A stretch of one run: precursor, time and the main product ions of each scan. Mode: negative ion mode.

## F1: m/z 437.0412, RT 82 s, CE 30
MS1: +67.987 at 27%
216.9915 (914), 234.9937 (460), 275.0155 (630), 391.0439 (999)

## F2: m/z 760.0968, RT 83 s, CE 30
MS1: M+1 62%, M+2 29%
408.0154 (999), 425.0123 (768)

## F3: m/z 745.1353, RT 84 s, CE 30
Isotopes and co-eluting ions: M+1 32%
375.0750 (154), 391.0438 (999)

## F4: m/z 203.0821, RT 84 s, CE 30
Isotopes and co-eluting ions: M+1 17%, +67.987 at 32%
116.0508 (999)

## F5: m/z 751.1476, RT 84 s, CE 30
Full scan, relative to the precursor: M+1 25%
375.0699 (999)

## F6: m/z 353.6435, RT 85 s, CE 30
112.0476 (44), 118.0370 (29), 127.0416 (51), 133.0295 (30), 134.0348 (82), 135.0448 (607), 136.0479 (771), 155.0361 (60), 173.0475 (52), 179.0348 (273), 180.0380 (315), 191.0562 (999), 192.0592 (828)

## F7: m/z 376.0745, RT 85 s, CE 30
135.0432 (344), 158.0276 (259), 180.0375 (381), 201.0159 (292), 202.0218 (999)

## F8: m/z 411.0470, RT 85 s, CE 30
179.0341 (434), 201.0170 (999), 375.0704 (656)

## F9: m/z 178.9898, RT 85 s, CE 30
132.5988 (999)

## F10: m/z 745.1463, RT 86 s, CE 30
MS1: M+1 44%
375.0693 (340), 391.0439 (999), 391.4490 (116)

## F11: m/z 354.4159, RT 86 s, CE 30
110.1343 (51), 111.0458 (52), 127.0389 (51), 134.0378 (68), 135.0442 (904), 136.0482 (595), 156.0388 (48), 179.0339 (211), 180.0385 (310), 191.0562 (999), 192.0593 (642)

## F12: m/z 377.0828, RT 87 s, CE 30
195.0249 (999)

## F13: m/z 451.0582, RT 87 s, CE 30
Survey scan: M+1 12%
135.0469 (310), 179.0350 (429), 191.0558 (999), 200.9993 (82)

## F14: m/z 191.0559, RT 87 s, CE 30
111.0087 (999)

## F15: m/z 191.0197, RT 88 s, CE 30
111.0094 (999)

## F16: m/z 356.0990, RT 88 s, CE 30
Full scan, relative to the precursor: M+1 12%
136.0507 (737), 194.0638 (999)

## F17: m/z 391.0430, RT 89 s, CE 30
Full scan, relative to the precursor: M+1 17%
135.0432 (257), 173.0009 (440), 179.0340 (374), 216.9922 (999)

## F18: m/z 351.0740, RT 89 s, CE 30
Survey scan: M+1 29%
133.0291 (999)

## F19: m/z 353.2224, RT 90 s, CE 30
111.0445 (27), 127.0396 (43), 134.0370 (81), 135.0448 (857), 135.1154 (22), 161.0240 (39), 173.0451 (32), 179.0348 (360), 191.0559 (999), 191.1402 (24)

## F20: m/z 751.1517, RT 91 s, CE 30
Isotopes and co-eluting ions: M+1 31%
375.0709 (999)

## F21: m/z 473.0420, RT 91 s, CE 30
135.0441 (583), 179.0344 (999), 191.0565 (777), 375.0681 (867)

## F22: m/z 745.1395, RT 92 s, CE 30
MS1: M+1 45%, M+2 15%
353.0886 (60), 375.0700 (132), 391.0439 (999)

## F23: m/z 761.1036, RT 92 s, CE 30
407.0055 (999), 599.0721 (260)

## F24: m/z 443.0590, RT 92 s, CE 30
111.0425 (118), 135.0461 (186), 179.0350 (768), 201.0157 (759), 375.0723 (999)

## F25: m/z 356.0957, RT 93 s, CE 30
135.0460 (999), 193.0618 (712)

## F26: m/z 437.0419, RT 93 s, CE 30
216.9905 (777), 275.0091 (999), 391.0426 (527)

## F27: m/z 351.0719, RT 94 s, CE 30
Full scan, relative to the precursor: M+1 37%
133.0292 (999)

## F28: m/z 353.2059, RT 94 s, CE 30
111.0446 (30), 127.0400 (31), 134.0367 (83), 135.0446 (806), 161.0239 (37), 173.0452 (37), 179.0346 (341), 191.0559 (999), 191.1482 (26)

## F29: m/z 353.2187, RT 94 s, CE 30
107.0502 (22), 127.0394 (29), 134.0368 (87), 135.0448 (791), 161.0237 (42), 173.0444 (26), 179.0347 (335), 191.0559 (999), 191.1398 (28)

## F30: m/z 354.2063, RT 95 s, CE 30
107.0508 (35), 111.0454 (42), 112.0470 (40), 127.0396 (39), 128.0437 (32), 134.0368 (81), 135.0444 (722), 136.0484 (713), 161.0238 (44), 162.0265 (49), 173.0453 (59), 174.0479 (40), 179.0348 (212), 180.0381 (259), 191.0560 (999), 191.1362 (27), 192.0595 (758)

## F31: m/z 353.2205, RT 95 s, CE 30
111.0444 (21), 127.0402 (38), 134.0370 (72), 135.0448 (821), 161.0237 (29), 173.0447 (32), 179.0346 (351), 191.0560 (999), 191.1483 (22)

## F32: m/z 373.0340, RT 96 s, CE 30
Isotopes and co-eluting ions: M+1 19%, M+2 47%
149.0603 (999), 177.0190 (952)

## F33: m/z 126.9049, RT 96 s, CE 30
126.9031 (999)

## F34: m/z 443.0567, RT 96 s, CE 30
179.0358 (563), 201.0162 (678), 375.0699 (999)

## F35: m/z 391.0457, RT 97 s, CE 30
216.9909 (999)

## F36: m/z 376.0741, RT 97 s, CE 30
150.0636 (280), 157.0282 (603), 180.0387 (428), 201.0168 (999), 202.0212 (683)

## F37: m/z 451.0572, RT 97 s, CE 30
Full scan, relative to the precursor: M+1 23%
135.0439 (803), 179.0356 (999), 191.0567 (870)

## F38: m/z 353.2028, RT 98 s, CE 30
127.0408 (32), 134.0370 (71), 135.0448 (848), 135.1102 (21), 173.0456 (39), 179.0345 (396), 191.0560 (999), 191.1355 (34), 191.1484 (20)

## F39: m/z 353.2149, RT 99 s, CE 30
107.0499 (21), 127.0394 (27), 134.0367 (75), 135.0447 (739), 135.1163 (33), 161.0242 (33), 173.0447 (35), 179.0345 (336), 191.0556 (999), 191.1435 (33)

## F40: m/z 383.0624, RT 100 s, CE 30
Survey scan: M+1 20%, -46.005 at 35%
149.0618 (999)

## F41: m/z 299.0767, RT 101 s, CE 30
137.0240 (999)

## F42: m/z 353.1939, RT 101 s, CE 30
111.0451 (23), 133.0293 (23), 134.0372 (107), 135.0446 (777), 161.0240 (31), 179.0344 (410), 191.0561 (999)

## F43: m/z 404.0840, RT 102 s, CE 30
141.1737 (153), 161.0247 (999), 164.1436 (177), 330.0808 (155)

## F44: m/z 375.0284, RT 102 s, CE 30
135.0460 (294), 157.0267 (252), 173.0461 (291), 179.0345 (470), 201.0165 (999), 219.0329 (148)

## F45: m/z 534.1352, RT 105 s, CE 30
191.0556 (999)

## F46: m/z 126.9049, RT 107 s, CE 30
126.9028 (999)

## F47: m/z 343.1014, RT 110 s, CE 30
135.0448 (999)

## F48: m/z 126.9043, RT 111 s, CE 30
126.9043 (999)

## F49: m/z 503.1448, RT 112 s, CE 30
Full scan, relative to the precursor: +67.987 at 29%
161.0240 (999)

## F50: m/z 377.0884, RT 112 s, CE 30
135.0445 (999)

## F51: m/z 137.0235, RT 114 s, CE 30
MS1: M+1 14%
108.0206 (999)

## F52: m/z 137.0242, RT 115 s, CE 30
108.0221 (999)

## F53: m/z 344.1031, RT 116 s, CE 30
109.0297 (999)

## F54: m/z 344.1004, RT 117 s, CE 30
136.0453 (999)

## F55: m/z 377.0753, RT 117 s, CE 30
135.0452 (999), 225.9742 (154)

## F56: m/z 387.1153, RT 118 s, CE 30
135.0455 (999)

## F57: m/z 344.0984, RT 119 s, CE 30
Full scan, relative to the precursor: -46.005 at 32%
136.0382 (999)

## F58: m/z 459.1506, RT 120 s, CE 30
161.0246 (999)

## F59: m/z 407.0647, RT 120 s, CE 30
165.0527 (999), 168.3272 (567), 175.0294 (962)

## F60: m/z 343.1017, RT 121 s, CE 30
139.0401 (999)

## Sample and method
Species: Ipomoea batatas
Mass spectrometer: Shimadzu LCMS-9030
Strain: Jane
Material: leaves
Method: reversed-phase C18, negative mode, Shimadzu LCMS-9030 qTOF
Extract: 80% methanol
Sample: chromatography: Reversed phase; Shim pack Velox C18 (100 x 2.1 mm, 2.7 um)
Dataset: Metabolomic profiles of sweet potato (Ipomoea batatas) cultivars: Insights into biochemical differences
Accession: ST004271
